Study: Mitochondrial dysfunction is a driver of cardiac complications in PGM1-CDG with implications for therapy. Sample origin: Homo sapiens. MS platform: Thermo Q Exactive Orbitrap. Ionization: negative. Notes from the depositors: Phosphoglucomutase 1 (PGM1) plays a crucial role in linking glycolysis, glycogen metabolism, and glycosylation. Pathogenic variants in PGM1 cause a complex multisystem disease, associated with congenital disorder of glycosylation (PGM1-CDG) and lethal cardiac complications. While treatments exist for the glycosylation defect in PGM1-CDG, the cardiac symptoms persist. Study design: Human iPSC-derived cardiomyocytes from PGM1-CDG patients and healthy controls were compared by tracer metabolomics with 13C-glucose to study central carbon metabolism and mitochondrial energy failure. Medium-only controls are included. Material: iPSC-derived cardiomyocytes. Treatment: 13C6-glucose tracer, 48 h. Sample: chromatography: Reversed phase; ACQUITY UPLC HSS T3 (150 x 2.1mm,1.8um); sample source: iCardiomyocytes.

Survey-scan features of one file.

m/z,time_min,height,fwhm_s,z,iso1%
77.260,31.73,1.0e6,9,-,-
681.296,31.73,7.9e5,8,1,32
77.259,31.73,6.3e5,8,-,-
447.344,31.76,6.3e5,14,-,-
279.244,31.77,1.1e6,14,1,19
354.264,31.81,5.0e5,13,1,28
267.233,31.82,7.7e5,16,-,-
130.944,31.83,8.6e6,3,-,-
355.296,31.83,4.5e6,10,1,22
393.294,31.86,4.7e5,5,-,-
381.348,31.87,1.5e6,11,1,26
441.370,31.87,1.2e6,16,1,28
487.375,31.87,1.0e6,14,1,29
393.284,31.87,8.7e5,173,-,-
558.420,31.88,1.0e6,171,-,-
75.009,31.89,1.5e6,31,-,-
130.944,31.90,9.9e6,8,-,-
112.052,31.90,1.2e6,501,-,-
314.269,31.91,5.1e5,10,-,-
346.286,31.95,1.1e6,16,-,-
329.248,31.95,9.3e5,12,1,27
455.422,31.95,6.8e5,20,1,30
426.370,31.95,5.0e5,10,1,28
486.391,31.95,1.0e6,11,1,27
419.319,31.96,4.8e5,182,-,-
457.401,31.97,2.3e6,18,-,-
346.285,31.97,1.1e6,12,-,-
331.266,31.98,8.8e6,171,-,-
210.150,31.98,5.9e6,67,-,-
286.427,31.98,3.6e6,10,1,17
393.348,31.98,3.6e6,9,1,25
108.996,31.98,1.7e6,209,-,-
453.369,31.98,1.4e6,16,1,27
285.421,31.99,1.0e6,10,-,-
458.404,32.00,6.4e5,19,-,-
439.317,32.01,2.1e6,10,1,25
419.283,32.01,4.8e5,162,-,-
87.009,32.02,2.3e6,160,-,-
130.944,32.03,1.0e7,5,-,-
158.119,32.04,7.2e6,165,-,-
